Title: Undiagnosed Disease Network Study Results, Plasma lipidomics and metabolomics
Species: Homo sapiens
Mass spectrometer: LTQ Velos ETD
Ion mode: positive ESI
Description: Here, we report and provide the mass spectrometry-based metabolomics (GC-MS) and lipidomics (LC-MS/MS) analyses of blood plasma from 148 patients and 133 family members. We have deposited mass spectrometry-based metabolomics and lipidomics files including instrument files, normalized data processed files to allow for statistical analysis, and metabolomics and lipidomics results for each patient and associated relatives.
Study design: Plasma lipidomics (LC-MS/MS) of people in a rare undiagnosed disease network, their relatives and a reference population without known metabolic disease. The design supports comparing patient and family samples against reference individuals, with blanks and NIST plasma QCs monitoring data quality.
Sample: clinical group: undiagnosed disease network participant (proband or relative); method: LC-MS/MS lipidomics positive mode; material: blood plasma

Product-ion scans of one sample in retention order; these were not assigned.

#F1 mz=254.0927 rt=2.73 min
m/z: 123.0790 Int.: 156 / m/z: 126.1486 Int.: 54 / m/z: 132.0693 Int.: 116 / m/z: 149.1371 Int.: 210 / m/z: 157.0467 Int.: 62 / m/z: 165.1975 Int.: 109 /
m/z: 166.0938 Int.: 66 / m/z: 167.1573 Int.: 54 / m/z: 172.1053 Int.: 131 / m/z: 173.0212 Int.: 245 / m/z: 178.1274 Int.: 101 / m/z: 180.1280 Int.: 138 /
m/z: 181.0847 Int.: 171 / m/z: 187.0001 Int.: 374 / m/z: 193.1679 Int.: 118 / m/z: 194.1720 Int.: 382 / m/z: 195.2275 Int.: 303 / m/z: 196.1140 Int.: 128 /
m/z: 207.1782 Int.: 84 / m/z: 208.2233 Int.: 273 / m/z: 210.2393 Int.: 111 / m/z: 212.0894 Int.: 76 / m/z: 218.2484 Int.: 194 / m/z: 219.1371 Int.: 60 /
m/z: 222.1432 Int.: 370 / m/z: 235.1982 Int.: 147 / m/z: 236.1360 Int.: 1000 / m/z: 237.0720 Int.: 507

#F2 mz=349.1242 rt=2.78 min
m/z: 119.0444 Int.: 44 / m/z: 158.9668 Int.: 641 / m/z: 203.0658 Int.: 34 / m/z: 229.0451 Int.: 48 / m/z: 233.0400 Int.: 956 / m/z: 247.0561 Int.: 21 /
m/z: 257.0402 Int.: 144 / m/z: 289.1411 Int.: 24 / m/z: 303.1185 Int.: 88 / m/z: 331.1136 Int.: 128 / m/z: 349.1246 Int.: 1000

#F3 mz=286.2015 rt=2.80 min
m/z: 85.0420 Int.: 201 / m/z: 125.0991 Int.: 31 / m/z: 204.1457 Int.: 40 / m/z: 227.1175 Int.: 1000 / m/z: 268.2090 Int.: 35 / m/z: 269.1180 Int.: 44

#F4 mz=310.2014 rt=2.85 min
m/z: 85.0526 Int.: 321 / m/z: 93.0499 Int.: 52 / m/z: 121.0977 Int.: 211 / m/z: 131.1324 Int.: 36 / m/z: 149.0415 Int.: 165 / m/z: 157.0618 Int.: 24 /
m/z: 167.0864 Int.: 57 / m/z: 251.1039 Int.: 1000 / m/z: 292.2523 Int.: 101 / m/z: 293.1416 Int.: 23

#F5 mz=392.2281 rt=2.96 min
m/z: 99.0784 Int.: 288 / m/z: 111.0841 Int.: 139 / m/z: 113.1086 Int.: 308 / m/z: 115.0571 Int.: 103 / m/z: 125.1122 Int.: 86 / m/z: 127.1470 Int.: 104 /
m/z: 141.1676 Int.: 73 / m/z: 149.0857 Int.: 125 / m/z: 157.1685 Int.: 246 / m/z: 171.1631 Int.: 74 / m/z: 181.1815 Int.: 55 / m/z: 185.1009 Int.: 63 /
m/z: 187.2259 Int.: 60 / m/z: 241.2902 Int.: 62 / m/z: 262.2665 Int.: 96 / m/z: 273.3178 Int.: 61 / m/z: 276.2170 Int.: 55 / m/z: 315.3372 Int.: 66 /
m/z: 329.2781 Int.: 108 / m/z: 332.2780 Int.: 184 / m/z: 334.3199 Int.: 92 / m/z: 341.1923 Int.: 106 / m/z: 347.1981 Int.: 87 / m/z: 356.3813 Int.: 110 /
m/z: 357.2365 Int.: 296 / m/z: 373.2544 Int.: 68 / m/z: 374.3762 Int.: 744 / m/z: 375.2325 Int.: 1000

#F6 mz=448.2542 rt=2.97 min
m/z: 97.0328 Int.: 96 / m/z: 99.0351 Int.: 175 / m/z: 101.0455 Int.: 59 / m/z: 109.1171 Int.: 82 / m/z: 111.0419 Int.: 93 / m/z: 113.0700 Int.: 116 /
m/z: 115.0449 Int.: 157 / m/z: 123.1300 Int.: 136 / m/z: 125.1305 Int.: 93 / m/z: 137.0233 Int.: 59 / m/z: 139.0680 Int.: 68 / m/z: 141.1449 Int.: 101 /
m/z: 157.0405 Int.: 126 / m/z: 165.0410 Int.: 60 / m/z: 169.1239 Int.: 208 / m/z: 187.0987 Int.: 81 / m/z: 204.0959 Int.: 73 / m/z: 301.2178 Int.: 56 /
m/z: 318.0952 Int.: 341 / m/z: 371.2012 Int.: 122 / m/z: 381.2329 Int.: 68 / m/z: 385.2021 Int.: 82 / m/z: 388.2146 Int.: 59 / m/z: 403.2302 Int.: 56 /
m/z: 412.2586 Int.: 66 / m/z: 413.2091 Int.: 287 / m/z: 430.1182 Int.: 334 / m/z: 431.1906 Int.: 1000

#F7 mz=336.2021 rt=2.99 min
m/z: 97.0418 Int.: 120 / m/z: 99.0479 Int.: 85 / m/z: 111.1494 Int.: 89 / m/z: 113.0855 Int.: 41 / m/z: 115.0574 Int.: 83 / m/z: 131.0350 Int.: 48 /
m/z: 133.0870 Int.: 60 / m/z: 134.1306 Int.: 37 / m/z: 169.2026 Int.: 41 / m/z: 194.0621 Int.: 38 / m/z: 196.2162 Int.: 40 / m/z: 204.0428 Int.: 39 /
m/z: 218.1979 Int.: 35 / m/z: 222.2216 Int.: 152 / m/z: 248.2368 Int.: 136 / m/z: 269.1689 Int.: 43 / m/z: 274.1518 Int.: 65 / m/z: 276.2918 Int.: 84 /
m/z: 277.1528 Int.: 278 / m/z: 278.2456 Int.: 93 / m/z: 285.2790 Int.: 66 / m/z: 290.3140 Int.: 83 / m/z: 292.2698 Int.: 43 / m/z: 300.2017 Int.: 80 /
m/z: 301.1288 Int.: 53 / m/z: 308.1927 Int.: 62 / m/z: 318.2770 Int.: 1000 / m/z: 319.2172 Int.: 464

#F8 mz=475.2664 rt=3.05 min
m/z: 99.0732 Int.: 37 / m/z: 101.0839 Int.: 25 / m/z: 111.0862 Int.: 36 / m/z: 113.0477 Int.: 113 / m/z: 123.1028 Int.: 97 / m/z: 125.1013 Int.: 32 /
m/z: 138.9947 Int.: 26 / m/z: 141.1300 Int.: 37 / m/z: 153.1135 Int.: 25 / m/z: 157.1503 Int.: 71 / m/z: 169.0431 Int.: 51 / m/z: 215.1888 Int.: 40 /
m/z: 227.1775 Int.: 27 / m/z: 232.2848 Int.: 35 / m/z: 303.2290 Int.: 25 / m/z: 346.2304 Int.: 112 / m/z: 399.3012 Int.: 81 / m/z: 400.7270 Int.: 30 /
m/z: 401.3367 Int.: 38 / m/z: 413.2376 Int.: 45 / m/z: 416.3313 Int.: 47 / m/z: 418.2733 Int.: 34 / m/z: 425.1904 Int.: 33 / m/z: 431.3319 Int.: 37 /
m/z: 440.3806 Int.: 39 / m/z: 441.3286 Int.: 205 / m/z: 458.4615 Int.: 197 / m/z: 459.3105 Int.: 1000

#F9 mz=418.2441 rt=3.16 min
m/z: 95.0847 Int.: 714 / m/z: 97.0644 Int.: 1000 / m/z: 99.0443 Int.: 1000 / m/z: 109.1003 Int.: 694 / m/z: 123.0807 Int.: 859 / m/z: 174.1185 Int.: 540 /
m/z: 179.1081 Int.: 721 / m/z: 191.9489 Int.: 564 / m/z: 203.1358 Int.: 529 / m/z: 293.7245 Int.: 667 / m/z: 313.8640 Int.: 547 / m/z: 319.3211 Int.: 600 /
m/z: 359.2454 Int.: 743 / m/z: 401.2702 Int.: 799 / m/z: 401.3123 Int.: 660 / m/z: 415.4952 Int.: 574 / m/z: 418.2487 Int.: 692

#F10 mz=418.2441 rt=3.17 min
m/z: 99.1320 Int.: 46 / m/z: 123.1649 Int.: 48 / m/z: 227.1148 Int.: 42 / m/z: 231.1328 Int.: 38 / m/z: 249.0618 Int.: 39 / m/z: 261.0600 Int.: 56 /
m/z: 289.2237 Int.: 62 / m/z: 293.2635 Int.: 41 / m/z: 305.0896 Int.: 58 / m/z: 307.2039 Int.: 44 / m/z: 319.2257 Int.: 62 / m/z: 331.1394 Int.: 60 /
m/z: 342.1812 Int.: 40 / m/z: 343.2849 Int.: 46 / m/z: 345.1957 Int.: 91 / m/z: 357.3354 Int.: 47 / m/z: 359.1319 Int.: 292 / m/z: 361.2433 Int.: 144 /
m/z: 365.3563 Int.: 64 / m/z: 373.3299 Int.: 93 / m/z: 374.2103 Int.: 47 / m/z: 375.3395 Int.: 82 / m/z: 377.2237 Int.: 61 / m/z: 383.2954 Int.: 185 /
m/z: 384.2534 Int.: 100 / m/z: 401.2038 Int.: 1000 / m/z: 402.2293 Int.: 505 / m/z: 411.2315 Int.: 46

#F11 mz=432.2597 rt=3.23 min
m/z: 99.0841 Int.: 41 / m/z: 101.1215 Int.: 21 / m/z: 109.0313 Int.: 21 / m/z: 111.0939 Int.: 30 / m/z: 113.0284 Int.: 49 / m/z: 123.0978 Int.: 37 /
m/z: 125.0376 Int.: 27 / m/z: 127.1473 Int.: 24 / m/z: 141.1017 Int.: 23 / m/z: 153.0660 Int.: 30 / m/z: 157.0836 Int.: 43 / m/z: 169.1327 Int.: 24 /
m/z: 171.2020 Int.: 36 / m/z: 226.9751 Int.: 27 / m/z: 285.0994 Int.: 24 / m/z: 302.1384 Int.: 43 / m/z: 355.2083 Int.: 57 / m/z: 357.0454 Int.: 22 /
m/z: 369.2256 Int.: 69 / m/z: 372.3040 Int.: 21 / m/z: 381.2355 Int.: 42 / m/z: 387.2739 Int.: 42 / m/z: 397.1779 Int.: 121 / m/z: 414.4004 Int.: 114 /
m/z: 415.2176 Int.: 1000

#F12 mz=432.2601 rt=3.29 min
m/z: 97.0957 Int.: 97 / m/z: 99.0721 Int.: 142 / m/z: 101.0926 Int.: 59 / m/z: 109.1451 Int.: 58 / m/z: 111.0452 Int.: 91 / m/z: 113.0050 Int.: 113 /
m/z: 123.0457 Int.: 142 / m/z: 125.1342 Int.: 60 / m/z: 141.1483 Int.: 101 / m/z: 155.1106 Int.: 47 / m/z: 157.1218 Int.: 142 / m/z: 167.1358 Int.: 46 /
m/z: 169.1581 Int.: 60 / m/z: 171.1141 Int.: 45 / m/z: 304.1894 Int.: 115 / m/z: 322.9132 Int.: 70 / m/z: 357.0700 Int.: 98 / m/z: 359.2813 Int.: 46 /
m/z: 371.2500 Int.: 95 / m/z: 374.2937 Int.: 105 / m/z: 375.3457 Int.: 54 / m/z: 376.3146 Int.: 65 / m/z: 383.2431 Int.: 50 / m/z: 389.3182 Int.: 69 /
m/z: 399.1864 Int.: 355 / m/z: 415.3732 Int.: 112 / m/z: 416.4008 Int.: 414 / m/z: 417.2350 Int.: 1000

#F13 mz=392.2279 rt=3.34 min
m/z: 95.1317 Int.: 69 / m/z: 97.0755 Int.: 168 / m/z: 99.0282 Int.: 182 / m/z: 101.0072 Int.: 140 / m/z: 111.1049 Int.: 114 / m/z: 113.1007 Int.: 302 /
m/z: 115.0765 Int.: 128 / m/z: 123.0881 Int.: 121 / m/z: 125.1377 Int.: 59 / m/z: 127.0724 Int.: 114 / m/z: 139.1095 Int.: 57 / m/z: 141.1219 Int.: 100 /
m/z: 148.9602 Int.: 65 / m/z: 157.1148 Int.: 304 / m/z: 167.0482 Int.: 58 / m/z: 169.0659 Int.: 57 / m/z: 171.2096 Int.: 83 / m/z: 262.1505 Int.: 120 /
m/z: 329.2270 Int.: 112 / m/z: 332.2595 Int.: 158 / m/z: 341.1629 Int.: 121 / m/z: 346.2601 Int.: 58 / m/z: 356.2075 Int.: 96 / m/z: 357.1396 Int.: 420 /
m/z: 373.3730 Int.: 95 / m/z: 374.2511 Int.: 704 / m/z: 375.1550 Int.: 1000 / m/z: 384.1060 Int.: 71

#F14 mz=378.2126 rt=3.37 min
m/z: 85.1113 Int.: 137 / m/z: 95.1067 Int.: 161 / m/z: 97.1041 Int.: 336 / m/z: 99.0753 Int.: 544 / m/z: 111.0352 Int.: 310 / m/z: 113.0991 Int.: 443 /
m/z: 123.0479 Int.: 251 / m/z: 127.1328 Int.: 110 / m/z: 131.0629 Int.: 105 / m/z: 137.1233 Int.: 150 / m/z: 139.1070 Int.: 194 / m/z: 141.1264 Int.: 329 /
m/z: 155.1631 Int.: 124 / m/z: 157.0819 Int.: 679 / m/z: 159.1690 Int.: 129 / m/z: 164.0122 Int.: 94 / m/z: 171.0565 Int.: 162 / m/z: 173.0602 Int.: 84 /
m/z: 231.1597 Int.: 117 / m/z: 248.1597 Int.: 482 / m/z: 290.2336 Int.: 152 / m/z: 315.2020 Int.: 87 / m/z: 318.2121 Int.: 190 / m/z: 336.0512 Int.: 88 /
m/z: 342.3618 Int.: 83 / m/z: 343.1425 Int.: 252 / m/z: 360.2224 Int.: 1000 / m/z: 361.2187 Int.: 755

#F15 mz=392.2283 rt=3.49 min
m/z: 97.0570 Int.: 173 / m/z: 109.1262 Int.: 57 / m/z: 111.1238 Int.: 93 / m/z: 113.0495 Int.: 243 / m/z: 115.1524 Int.: 163 / m/z: 123.1096 Int.: 135 /
m/z: 125.0200 Int.: 53 / m/z: 127.0881 Int.: 81 / m/z: 141.1577 Int.: 101 / m/z: 149.1524 Int.: 68 / m/z: 153.0891 Int.: 66 / m/z: 157.1590 Int.: 238 /
m/z: 169.0754 Int.: 50 / m/z: 187.0317 Int.: 50 / m/z: 262.2264 Int.: 100 / m/z: 280.2627 Int.: 59 / m/z: 304.1167 Int.: 60 / m/z: 329.2974 Int.: 73 /
m/z: 330.2664 Int.: 54 / m/z: 332.3470 Int.: 89 / m/z: 334.2136 Int.: 76 / m/z: 341.2440 Int.: 69 / m/z: 347.2114 Int.: 48 / m/z: 348.3530 Int.: 68 /
m/z: 356.3193 Int.: 121 / m/z: 357.1713 Int.: 466 / m/z: 374.2562 Int.: 808 / m/z: 375.1905 Int.: 1000

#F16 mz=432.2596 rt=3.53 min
m/z: 97.0940 Int.: 22 / m/z: 99.0567 Int.: 33 / m/z: 109.1503 Int.: 23 / m/z: 111.1440 Int.: 30 / m/z: 113.1149 Int.: 44 / m/z: 123.0518 Int.: 33 /
m/z: 127.0812 Int.: 24 / m/z: 153.0892 Int.: 22 / m/z: 157.0413 Int.: 37 / m/z: 169.1150 Int.: 26 / m/z: 171.1587 Int.: 28 / m/z: 211.1905 Int.: 20 /
m/z: 227.1736 Int.: 22 / m/z: 302.2443 Int.: 28 / m/z: 321.0713 Int.: 22 / m/z: 355.3107 Int.: 33 / m/z: 357.1755 Int.: 25 / m/z: 369.2549 Int.: 25 /
m/z: 381.3299 Int.: 43 / m/z: 387.2296 Int.: 80 / m/z: 397.2335 Int.: 147 / m/z: 414.2179 Int.: 111 / m/z: 415.2527 Int.: 1000

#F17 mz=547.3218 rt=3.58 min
m/z: 123.1391 Int.: 64 / m/z: 266.9089 Int.: 92 / m/z: 317.1442 Int.: 67 / m/z: 326.9641 Int.: 75 / m/z: 345.2242 Int.: 66 / m/z: 347.1440 Int.: 70 /
m/z: 359.2242 Int.: 74 / m/z: 361.1811 Int.: 67 / m/z: 373.1783 Int.: 86 / m/z: 401.2414 Int.: 63 / m/z: 417.2961 Int.: 468 / m/z: 447.2510 Int.: 89 /
m/z: 449.2251 Int.: 75 / m/z: 459.2784 Int.: 109 / m/z: 470.4042 Int.: 66 / m/z: 471.3846 Int.: 89 / m/z: 473.3232 Int.: 79 / m/z: 487.2514 Int.: 221 /
m/z: 489.2100 Int.: 152 / m/z: 501.2330 Int.: 66 / m/z: 503.3123 Int.: 74 / m/z: 511.1915 Int.: 132 / m/z: 512.4040 Int.: 204 / m/z: 515.3070 Int.: 98 /
m/z: 528.7089 Int.: 110 / m/z: 529.3538 Int.: 1000 / m/z: 530.2850 Int.: 614 / m/z: 538.4717 Int.: 105

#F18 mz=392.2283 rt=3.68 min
m/z: 99.0899 Int.: 257 / m/z: 101.0853 Int.: 68 / m/z: 111.0890 Int.: 120 / m/z: 113.0636 Int.: 261 / m/z: 114.9882 Int.: 107 / m/z: 123.0702 Int.: 154 /
m/z: 127.0274 Int.: 109 / m/z: 131.1557 Int.: 59 / m/z: 141.1728 Int.: 73 / m/z: 149.0822 Int.: 143 / m/z: 155.0752 Int.: 78 / m/z: 157.0824 Int.: 157 /
m/z: 169.0566 Int.: 74 / m/z: 171.1653 Int.: 109 / m/z: 305.2096 Int.: 59 / m/z: 325.2458 Int.: 77 / m/z: 329.2224 Int.: 70 / m/z: 332.3505 Int.: 127 /
m/z: 333.1823 Int.: 61 / m/z: 335.2509 Int.: 70 / m/z: 341.2310 Int.: 100 / m/z: 346.3383 Int.: 57 / m/z: 356.1675 Int.: 97 / m/z: 357.1862 Int.: 382 /
m/z: 373.3463 Int.: 57 / m/z: 374.3152 Int.: 804 / m/z: 375.2264 Int.: 1000 / m/z: 392.2228 Int.: 981

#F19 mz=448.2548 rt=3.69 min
m/z: 97.0686 Int.: 104 / m/z: 99.0434 Int.: 176 / m/z: 101.1141 Int.: 75 / m/z: 109.0638 Int.: 133 / m/z: 111.0489 Int.: 76 / m/z: 113.1291 Int.: 109 /
m/z: 115.0441 Int.: 157 / m/z: 123.1422 Int.: 125 / m/z: 125.1012 Int.: 68 / m/z: 137.1317 Int.: 67 / m/z: 141.1515 Int.: 123 / m/z: 155.1704 Int.: 64 /
m/z: 157.1059 Int.: 155 / m/z: 169.0340 Int.: 249 / m/z: 204.1800 Int.: 74 / m/z: 243.0083 Int.: 75 / m/z: 318.1531 Int.: 416 / m/z: 371.2166 Int.: 87 /
m/z: 381.3241 Int.: 87 / m/z: 385.2099 Int.: 89 / m/z: 388.2470 Int.: 68 / m/z: 397.1053 Int.: 87 / m/z: 403.2285 Int.: 108 / m/z: 413.0760 Int.: 340 /
m/z: 429.4178 Int.: 90 / m/z: 430.4500 Int.: 406 / m/z: 431.2324 Int.: 1000 / m/z: 439.6789 Int.: 65

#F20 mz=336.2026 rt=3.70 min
m/z: 97.0644 Int.: 851 / m/z: 101.0600 Int.: 522 / m/z: 105.1391 Int.: 275 / m/z: 115.0753 Int.: 1000 / m/z: 138.0907 Int.: 525 / m/z: 152.9521 Int.: 306 /
m/z: 164.1075 Int.: 627 / m/z: 166.8002 Int.: 352 / m/z: 184.0094 Int.: 330 / m/z: 222.1495 Int.: 369 / m/z: 318.2074 Int.: 897

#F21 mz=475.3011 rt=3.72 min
m/z: 99.0343 Int.: 36 / m/z: 109.1177 Int.: 28 / m/z: 111.0238 Int.: 63 / m/z: 113.0155 Int.: 71 / m/z: 123.1268 Int.: 56 / m/z: 139.1064 Int.: 34 /
m/z: 157.0201 Int.: 75 / m/z: 169.1212 Int.: 33 / m/z: 171.1290 Int.: 28 / m/z: 179.2316 Int.: 27 / m/z: 215.1770 Int.: 40 / m/z: 271.1935 Int.: 38 /
m/z: 303.0239 Int.: 27 / m/z: 346.2626 Int.: 141 / m/z: 399.3033 Int.: 69 / m/z: 401.1645 Int.: 34 / m/z: 413.2513 Int.: 53 / m/z: 416.2911 Int.: 58 /
m/z: 417.1852 Int.: 41 / m/z: 418.1395 Int.: 31 / m/z: 425.2260 Int.: 35 / m/z: 430.6674 Int.: 30 / m/z: 431.3467 Int.: 44 / m/z: 441.1250 Int.: 233 /
m/z: 457.3320 Int.: 66 / m/z: 458.4352 Int.: 210 / m/z: 459.2402 Int.: 1000 / m/z: 459.9284 Int.: 40

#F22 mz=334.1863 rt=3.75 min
m/z: 83.1093 Int.: 50 / m/z: 95.0703 Int.: 59 / m/z: 97.0542 Int.: 283 / m/z: 99.0586 Int.: 209 / m/z: 101.0215 Int.: 224 / m/z: 111.1011 Int.: 141 /
m/z: 113.1178 Int.: 112 / m/z: 115.0455 Int.: 174 / m/z: 123.0771 Int.: 152 / m/z: 124.0409 Int.: 53 / m/z: 131.0549 Int.: 56 / m/z: 141.1352 Int.: 104 /
m/z: 149.1143 Int.: 98 / m/z: 153.0852 Int.: 73 / m/z: 155.0557 Int.: 68 / m/z: 157.1199 Int.: 123 / m/z: 167.1455 Int.: 128 / m/z: 169.1089 Int.: 192 /
m/z: 171.1048 Int.: 210 / m/z: 187.2222 Int.: 63 / m/z: 257.2451 Int.: 66 / m/z: 271.0771 Int.: 55 / m/z: 274.1957 Int.: 154 / m/z: 288.2215 Int.: 51 /
m/z: 299.1572 Int.: 175 / m/z: 316.3099 Int.: 443 / m/z: 317.1070 Int.: 668 / m/z: 334.1893 Int.: 1000

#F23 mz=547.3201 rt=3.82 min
m/z: 253.1018 Int.: 30 / m/z: 303.2171 Int.: 35 / m/z: 323.1723 Int.: 41 / m/z: 357.1873 Int.: 33 / m/z: 362.2700 Int.: 47 / m/z: 405.3122 Int.: 31 /
m/z: 415.1302 Int.: 46 / m/z: 417.2134 Int.: 188 / m/z: 427.1546 Int.: 30 / m/z: 431.2370 Int.: 34 / m/z: 447.3162 Int.: 35 / m/z: 449.1159 Int.: 57 /
m/z: 459.2209 Int.: 54 / m/z: 470.3286 Int.: 47 / m/z: 473.2729 Int.: 32 / m/z: 484.3859 Int.: 58 / m/z: 487.2289 Int.: 143 / m/z: 489.2090 Int.: 121 /
m/z: 496.3483 Int.: 37 / m/z: 501.3273 Int.: 31 / m/z: 503.2318 Int.: 34 / m/z: 511.4052 Int.: 52 / m/z: 512.3515 Int.: 118 / m/z: 515.2678 Int.: 45 /
m/z: 529.1882 Int.: 438 / m/z: 530.2774 Int.: 347 / m/z: 538.6660 Int.: 57 / m/z: 547.3121 Int.: 1000

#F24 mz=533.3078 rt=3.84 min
m/z: 255.0932 Int.: 105 / m/z: 291.1036 Int.: 65 / m/z: 305.2683 Int.: 67 / m/z: 319.2785 Int.: 58 / m/z: 327.1743 Int.: 76 / m/z: 329.2914 Int.: 79 /
m/z: 343.2641 Int.: 103 / m/z: 401.2686 Int.: 67 / m/z: 403.2646 Int.: 280 / m/z: 413.3111 Int.: 82 / m/z: 415.2663 Int.: 68 / m/z: 419.2931 Int.: 74 /
m/z: 435.2090 Int.: 113 / m/z: 445.2139 Int.: 167 / m/z: 456.4550 Int.: 98 / m/z: 457.4307 Int.: 90 / m/z: 459.2251 Int.: 91 / m/z: 473.3001 Int.: 307 /
m/z: 474.0425 Int.: 100 / m/z: 475.1971 Int.: 295 / m/z: 487.5483 Int.: 69 / m/z: 489.3528 Int.: 100 / m/z: 497.1550 Int.: 154 / m/z: 498.3559 Int.: 270 /
m/z: 515.3588 Int.: 1000 / m/z: 516.3202 Int.: 414 / m/z: 522.0707 Int.: 107 / m/z: 524.8734 Int.: 647

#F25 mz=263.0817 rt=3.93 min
m/z: 123.1500 Int.: 88 / m/z: 132.1515 Int.: 1000 / m/z: 149.1815 Int.: 42 / m/z: 151.0841 Int.: 67 / m/z: 161.1078 Int.: 35 / m/z: 165.0002 Int.: 42 /
m/z: 177.2043 Int.: 37 / m/z: 203.0887 Int.: 73 / m/z: 205.2054 Int.: 93 / m/z: 217.1158 Int.: 136 / m/z: 219.1442 Int.: 44 / m/z: 221.1758 Int.: 105 /
m/z: 227.2199 Int.: 66 / m/z: 235.1467 Int.: 77 / m/z: 245.1007 Int.: 955

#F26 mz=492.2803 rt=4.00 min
m/z: 113.0759 Int.: 99 / m/z: 115.1053 Int.: 80 / m/z: 123.0936 Int.: 170 / m/z: 125.1002 Int.: 67 / m/z: 127.0251 Int.: 66 / m/z: 131.0518 Int.: 60 /
m/z: 139.0409 Int.: 66 / m/z: 153.0423 Int.: 79 / m/z: 157.1274 Int.: 144 / m/z: 169.1565 Int.: 58 / m/z: 171.1631 Int.: 76 / m/z: 248.0407 Int.: 71 /
m/z: 319.1634 Int.: 68 / m/z: 345.1788 Int.: 62 / m/z: 362.1821 Int.: 403 / m/z: 415.4264 Int.: 66 / m/z: 425.2271 Int.: 99 / m/z: 429.1703 Int.: 80 /
m/z: 432.1421 Int.: 228 / m/z: 439.3037 Int.: 67 / m/z: 441.2798 Int.: 68 / m/z: 448.2397 Int.: 60 / m/z: 456.3583 Int.: 61 / m/z: 457.2516 Int.: 189 /
m/z: 473.4018 Int.: 223 / m/z: 474.3662 Int.: 754 / m/z: 475.2203 Int.: 646 / m/z: 492.2866 Int.: 1000

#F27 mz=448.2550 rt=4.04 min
m/z: 97.0414 Int.: 120 / m/z: 99.1322 Int.: 171 / m/z: 109.1499 Int.: 100 / m/z: 111.0669 Int.: 91 / m/z: 113.0311 Int.: 135 / m/z: 115.1093 Int.: 177 /
m/z: 123.1266 Int.: 153 / m/z: 137.0143 Int.: 75 / m/z: 141.0569 Int.: 114 / m/z: 157.0837 Int.: 110 / m/z: 165.1470 Int.: 72 / m/z: 169.0762 Int.: 314 /
m/z: 187.1131 Int.: 74 / m/z: 204.1423 Int.: 111 / m/z: 273.2191 Int.: 104 / m/z: 274.2370 Int.: 204 / m/z: 318.2373 Int.: 399 / m/z: 357.2339 Int.: 68 /
m/z: 371.0668 Int.: 122 / m/z: 388.3075 Int.: 78 / m/z: 392.1557 Int.: 99 / m/z: 402.4263 Int.: 111 / m/z: 403.3759 Int.: 77 / m/z: 412.3255 Int.: 116 /
m/z: 413.2496 Int.: 316 / m/z: 429.2679 Int.: 196 / m/z: 430.3150 Int.: 454 / m/z: 431.2774 Int.: 1000

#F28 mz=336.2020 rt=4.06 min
m/z: 97.0179 Int.: 52 / m/z: 113.0717 Int.: 26 / m/z: 115.1049 Int.: 46 / m/z: 123.1625 Int.: 46 / m/z: 125.1380 Int.: 22 / m/z: 131.1654 Int.: 23 /
m/z: 141.1443 Int.: 36 / m/z: 169.2081 Int.: 19 / m/z: 185.1758 Int.: 42 / m/z: 196.1311 Int.: 22 / m/z: 204.1810 Int.: 31 / m/z: 205.1582 Int.: 27 /
m/z: 207.1282 Int.: 49 / m/z: 220.1816 Int.: 30 / m/z: 222.2267 Int.: 37 / m/z: 269.3375 Int.: 25 / m/z: 274.3043 Int.: 27 / m/z: 276.1410 Int.: 90 /
m/z: 276.9835 Int.: 33 / m/z: 278.2238 Int.: 65 / m/z: 285.2463 Int.: 26 / m/z: 292.3157 Int.: 23 / m/z: 295.3253 Int.: 24 / m/z: 300.2767 Int.: 105 /
m/z: 301.1805 Int.: 67 / m/z: 318.2979 Int.: 463 / m/z: 319.2859 Int.: 193 / m/z: 336.2010 Int.: 1000

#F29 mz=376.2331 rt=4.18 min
m/z: 97.0467 Int.: 123 / m/z: 99.0886 Int.: 323 / m/z: 101.1146 Int.: 50 / m/z: 109.1187 Int.: 36 / m/z: 111.0794 Int.: 66 / m/z: 113.1398 Int.: 68 /
m/z: 115.0695 Int.: 66 / m/z: 123.1592 Int.: 56 / m/z: 125.0653 Int.: 35 / m/z: 137.0170 Int.: 38 / m/z: 141.1050 Int.: 73 / m/z: 153.1349 Int.: 41 /
m/z: 157.0958 Int.: 584 / m/z: 169.1834 Int.: 102 / m/z: 171.1172 Int.: 51 / m/z: 229.1439 Int.: 45 / m/z: 246.2507 Int.: 46 / m/z: 271.1548 Int.: 34 /
m/z: 299.0626 Int.: 79 / m/z: 301.1813 Int.: 50 / m/z: 313.3727 Int.: 72 / m/z: 316.1552 Int.: 38 / m/z: 319.2328 Int.: 36 / m/z: 325.2786 Int.: 40 /
m/z: 331.2690 Int.: 52 / m/z: 341.0628 Int.: 419 / m/z: 357.4407 Int.: 67 / m/z: 359.1736 Int.: 1000

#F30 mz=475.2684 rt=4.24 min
m/z: 99.0715 Int.: 55 / m/z: 110.9662 Int.: 51 / m/z: 113.0643 Int.: 95 / m/z: 123.0530 Int.: 101 / m/z: 127.0473 Int.: 31 / m/z: 137.0696 Int.: 29 /
m/z: 139.0810 Int.: 31 / m/z: 141.1232 Int.: 54 / m/z: 157.0508 Int.: 88 / m/z: 169.1061 Int.: 29 / m/z: 181.0759 Int.: 28 / m/z: 215.1041 Int.: 54 /
m/z: 329.2381 Int.: 31 / m/z: 346.2357 Int.: 102 / m/z: 399.1871 Int.: 117 / m/z: 401.3284 Int.: 56 / m/z: 409.3175 Int.: 36 / m/z: 413.2107 Int.: 31 /
m/z: 415.3011 Int.: 32 / m/z: 416.2723 Int.: 48 / m/z: 417.2477 Int.: 25 / m/z: 418.2829 Int.: 36 / m/z: 425.0300 Int.: 32 / m/z: 440.2623 Int.: 48 /
m/z: 441.1962 Int.: 179 / m/z: 457.3488 Int.: 64 / m/z: 458.3358 Int.: 204 / m/z: 459.2507 Int.: 1000
